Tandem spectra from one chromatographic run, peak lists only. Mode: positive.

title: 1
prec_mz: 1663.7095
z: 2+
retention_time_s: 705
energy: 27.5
masses: [651.540, 653.556, 675.535, 676.539, 759.528, 799.526, 800.530, 818.601, 834.606, 858.600, 859.604, 1648.090, 2650.662, 2858.234]
heights: [9.9, 10.5, 100.0, 30.8, 14.8, 54.6, 17.4, 9.8, 11.4, 55.8, 18.4, 11.0, 12.2, 12.5]

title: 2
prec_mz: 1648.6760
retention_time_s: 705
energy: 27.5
masses: [125.000, 184.074, 836.620]
heights: [3.0, 100.0, 2.3]

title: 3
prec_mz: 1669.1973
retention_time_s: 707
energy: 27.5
masses: [146.982, 184.074, 485.635, 649.520, 651.535, 675.534, 676.541, 681.909, 773.518, 775.526, 799.526, 858.608, 894.083, 1186.737]
heights: [49.9, 22.1, 9.5, 34.4, 18.8, 100.0, 37.8, 10.0, 18.2, 11.3, 42.7, 32.4, 12.2, 10.9]

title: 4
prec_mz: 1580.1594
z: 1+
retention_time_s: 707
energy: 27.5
masses: [125.000, 184.074, 185.077]
heights: [3.4, 100.0, 4.9]

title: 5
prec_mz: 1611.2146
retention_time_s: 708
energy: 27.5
masses: [125.000, 146.982, 184.074, 185.077, 675.537, 676.537]
heights: [4.1, 4.4, 100.0, 5.1, 4.5, 4.4]

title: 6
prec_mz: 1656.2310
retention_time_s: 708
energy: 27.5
masses: [125.000, 146.971, 146.982, 150.683, 152.345, 163.114, 184.074, 198.089, 244.847, 276.254, 675.529, 676.542, 858.596, 1296.279]
heights: [2.4, 2.1, 12.1, 2.5, 2.8, 2.5, 100.0, 4.0, 3.3, 3.1, 17.0, 10.0, 6.8, 4.3]

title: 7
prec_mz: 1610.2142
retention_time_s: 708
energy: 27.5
masses: [125.000, 146.982, 184.074, 528.636, 528.721, 597.556, 651.537, 661.405, 675.540, 735.749, 775.522, 799.531]
heights: [4.0, 3.8, 100.0, 2.0, 2.0, 2.4, 4.4, 2.6, 5.8, 2.5, 2.5, 2.7]

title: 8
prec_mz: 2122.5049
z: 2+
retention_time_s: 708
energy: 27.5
masses: [651.533, 675.535, 676.539, 775.536, 799.524, 800.536, 808.583, 834.601, 858.598, 859.610, 913.351, 1164.750, 3365.675, 3679.637]
heights: [21.8, 100.0, 36.2, 20.9, 69.3, 27.0, 10.3, 33.7, 93.5, 27.0, 9.8, 9.6, 10.0, 10.8]

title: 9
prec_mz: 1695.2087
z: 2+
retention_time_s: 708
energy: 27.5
masses: [515.254, 653.553, 654.558, 675.534, 676.538, 677.541, 799.527, 800.530, 858.601, 859.604]
heights: [3.4, 9.9, 5.6, 100.0, 51.7, 2.2, 63.1, 31.8, 57.2, 32.6]

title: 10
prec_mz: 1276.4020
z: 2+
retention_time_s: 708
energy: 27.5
masses: [515.259, 653.554, 654.558, 675.534, 676.538, 799.527, 800.527, 858.600, 859.602]
heights: [2.5, 9.0, 3.0, 100.0, 30.3, 47.2, 14.6, 41.5, 11.0]

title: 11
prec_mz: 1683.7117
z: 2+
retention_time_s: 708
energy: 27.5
masses: [651.533, 652.536, 653.549, 675.534, 676.538, 677.539, 775.529, 799.527, 800.530, 834.600, 835.601, 836.615, 858.600, 859.604]
heights: [19.4, 10.8, 11.9, 100.0, 51.4, 10.9, 16.3, 59.7, 36.0, 18.9, 13.3, 9.5, 54.6, 35.5]

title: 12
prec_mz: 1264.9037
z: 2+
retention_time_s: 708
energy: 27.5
masses: [629.553, 651.535, 652.539, 653.552, 675.534, 676.538, 775.523, 776.531, 799.527, 800.530, 834.602, 835.605, 858.601, 859.602]
heights: [6.8, 38.5, 11.9, 10.1, 100.0, 30.2, 16.4, 6.0, 54.7, 16.8, 24.4, 6.5, 44.7, 13.9]

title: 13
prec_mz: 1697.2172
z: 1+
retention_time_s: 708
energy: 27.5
masses: [146.982, 653.552, 654.556, 675.535, 676.538, 677.542, 678.545, 799.527, 800.535, 801.534, 802.542, 858.604, 859.605, 860.607]
heights: [40.4, 8.5, 11.6, 69.4, 100.0, 61.2, 12.1, 28.3, 41.3, 22.5, 7.0, 14.3, 19.2, 12.1]

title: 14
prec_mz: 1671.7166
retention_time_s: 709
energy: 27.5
masses: [146.982, 184.074, 198.090, 651.535, 652.538, 675.534, 676.538, 775.529, 776.533, 799.527, 800.529, 834.603, 858.603, 859.600]
heights: [21.9, 100.0, 6.9, 20.7, 15.5, 36.4, 24.3, 10.5, 7.8, 12.6, 9.7, 8.1, 8.1, 7.1]

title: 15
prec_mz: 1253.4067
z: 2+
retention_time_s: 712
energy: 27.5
masses: [184.074, 629.553, 651.535, 652.537, 675.534, 676.536, 775.525, 776.529, 799.524, 800.533, 834.599, 835.602, 858.600, 859.607]
heights: [32.2, 20.8, 100.0, 64.4, 86.3, 54.6, 57.7, 37.7, 48.7, 28.7, 52.8, 37.7, 42.3, 32.2]

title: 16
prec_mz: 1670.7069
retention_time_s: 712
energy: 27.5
masses: [146.982, 184.074, 198.089, 629.551, 651.534, 652.539, 653.549, 675.534, 676.536, 775.528, 799.526, 800.533, 834.600, 858.602]
heights: [42.2, 5.8, 6.9, 14.0, 66.2, 7.0, 10.5, 100.0, 16.4, 26.4, 36.3, 5.0, 20.9, 20.7]

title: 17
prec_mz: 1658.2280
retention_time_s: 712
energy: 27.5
masses: [146.983, 184.074, 651.536, 652.540, 675.535, 676.539, 677.541, 775.529, 799.531, 800.536, 834.604, 835.610, 858.602, 893.620]
heights: [27.8, 100.0, 28.0, 7.1, 52.3, 30.0, 8.3, 8.0, 16.5, 6.1, 14.7, 5.4, 14.5, 6.7]

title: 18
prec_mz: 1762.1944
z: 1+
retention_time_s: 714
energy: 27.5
masses: [146.981, 285.442, 427.349, 460.290, 653.560, 675.533, 676.536, 799.529, 800.540, 817.290, 858.608, 859.607, 900.478, 1390.753]
heights: [20.1, 6.9, 6.9, 6.8, 9.3, 100.0, 40.3, 46.7, 16.3, 7.8, 28.6, 16.2, 9.5, 9.4]

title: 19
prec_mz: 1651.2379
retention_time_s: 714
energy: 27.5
masses: [125.000, 146.981, 184.074, 185.077, 186.078, 198.089, 497.555, 577.271, 651.534, 675.536, 676.541, 1222.090]
heights: [4.8, 4.3, 100.0, 13.8, 4.0, 2.1, 2.1, 2.5, 3.6, 7.8, 5.1, 2.7]

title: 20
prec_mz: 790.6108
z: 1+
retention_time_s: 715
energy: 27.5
masses: [86.097, 91.953, 184.074, 185.077, 186.078]
heights: [4.1, 2.0, 100.0, 2.8, 2.6]

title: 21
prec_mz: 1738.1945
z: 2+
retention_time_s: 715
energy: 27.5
masses: [255.829, 433.983, 651.536, 675.534, 676.540, 775.522, 799.526, 800.532, 834.606, 858.603, 859.607, 1283.963, 1979.173, 2483.123]
heights: [10.3, 13.5, 74.7, 100.0, 31.3, 54.4, 75.6, 31.7, 73.5, 99.9, 17.8, 16.2, 16.8, 17.9]

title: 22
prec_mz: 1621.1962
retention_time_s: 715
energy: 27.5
masses: [146.981, 184.074, 497.311, 625.521, 626.520, 651.533, 652.539, 675.531, 749.519, 775.530, 776.532, 809.580, 1311.641, 1506.359]
heights: [66.4, 100.0, 18.0, 50.9, 32.8, 56.2, 48.0, 20.7, 38.8, 31.1, 18.4, 21.4, 18.0, 19.3]

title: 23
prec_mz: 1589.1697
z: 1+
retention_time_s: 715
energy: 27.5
masses: [125.000, 127.926, 130.696, 146.982, 184.074, 185.077, 186.757, 210.152, 365.039, 709.870, 859.602, 1044.398, 1319.875]
heights: [3.0, 3.1, 2.8, 3.8, 100.0, 5.5, 3.3, 3.6, 4.7, 5.0, 5.3, 7.4, 6.4]

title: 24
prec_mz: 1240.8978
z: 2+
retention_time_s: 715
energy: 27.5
masses: [184.073, 625.524, 626.531, 629.560, 651.531, 652.539, 675.537, 676.535, 683.510, 775.530, 834.605, 858.606, 882.546, 1015.779]
heights: [21.6, 39.3, 24.6, 33.9, 100.0, 47.8, 85.0, 52.6, 31.4, 80.6, 85.9, 39.5, 29.4, 27.0]

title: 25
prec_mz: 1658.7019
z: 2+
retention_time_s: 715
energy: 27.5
masses: [629.550, 651.534, 652.535, 653.547, 675.536, 676.537, 775.529, 799.519, 801.542, 834.604, 835.605, 836.614, 858.595, 859.607]
heights: [14.8, 48.9, 21.2, 24.6, 100.0, 63.7, 44.7, 67.9, 18.0, 32.2, 19.2, 17.0, 64.6, 39.3]

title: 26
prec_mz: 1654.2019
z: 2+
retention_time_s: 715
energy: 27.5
masses: [509.000, 651.537, 675.534, 676.542, 757.512, 759.520, 799.528, 800.538, 858.602, 859.616, 1080.348, 1842.687, 3096.423, 3097.632]
heights: [30.6, 49.6, 100.0, 66.7, 29.7, 48.8, 35.0, 48.5, 43.6, 35.8, 28.2, 33.4, 35.9, 33.9]

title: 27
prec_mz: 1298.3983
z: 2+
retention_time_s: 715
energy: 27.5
masses: [651.533, 652.544, 653.560, 675.535, 676.540, 694.241, 775.536, 799.527, 800.527, 834.610, 858.601, 859.591, 1004.253, 1288.382]
heights: [48.1, 12.3, 15.1, 100.0, 33.9, 13.5, 22.7, 56.3, 13.9, 33.2, 76.5, 20.3, 12.7, 12.7]

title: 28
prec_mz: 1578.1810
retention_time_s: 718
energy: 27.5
masses: [146.982, 184.073, 263.983, 284.001, 313.164, 513.034, 649.511, 675.536, 683.499, 709.523, 737.181, 742.575, 799.534, 858.598]
heights: [31.5, 10.9, 10.5, 10.3, 11.7, 13.5, 19.5, 100.0, 80.5, 16.3, 14.0, 18.0, 31.6, 25.9]

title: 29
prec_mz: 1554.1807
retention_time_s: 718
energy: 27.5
masses: [146.982, 184.074, 225.201, 239.852, 325.170, 409.997, 527.685, 537.526, 625.526, 651.533, 683.502, 709.519, 775.530, 834.616]
heights: [63.7, 61.5, 20.4, 22.5, 19.5, 23.4, 26.5, 27.2, 35.6, 64.9, 100.0, 39.4, 53.6, 39.8]

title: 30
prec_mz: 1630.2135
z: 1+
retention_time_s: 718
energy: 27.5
masses: [123.349, 146.982, 172.141, 181.195, 184.074, 193.356, 230.051, 230.608, 250.926, 642.172, 651.543, 675.535, 710.521]
heights: [6.0, 18.2, 7.2, 8.7, 100.0, 7.1, 7.8, 8.2, 9.4, 12.1, 22.2, 23.5, 13.4]

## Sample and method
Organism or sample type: Mus musculus
Instrument: Thermo Q Exactive Orbitrap
Study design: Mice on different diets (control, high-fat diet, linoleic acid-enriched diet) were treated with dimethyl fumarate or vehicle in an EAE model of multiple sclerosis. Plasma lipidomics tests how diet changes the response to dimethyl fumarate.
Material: blood plasma
Medium: high-fat diet
Treatment: vehicle
Run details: diet: HFD; sample source: Plasma
Data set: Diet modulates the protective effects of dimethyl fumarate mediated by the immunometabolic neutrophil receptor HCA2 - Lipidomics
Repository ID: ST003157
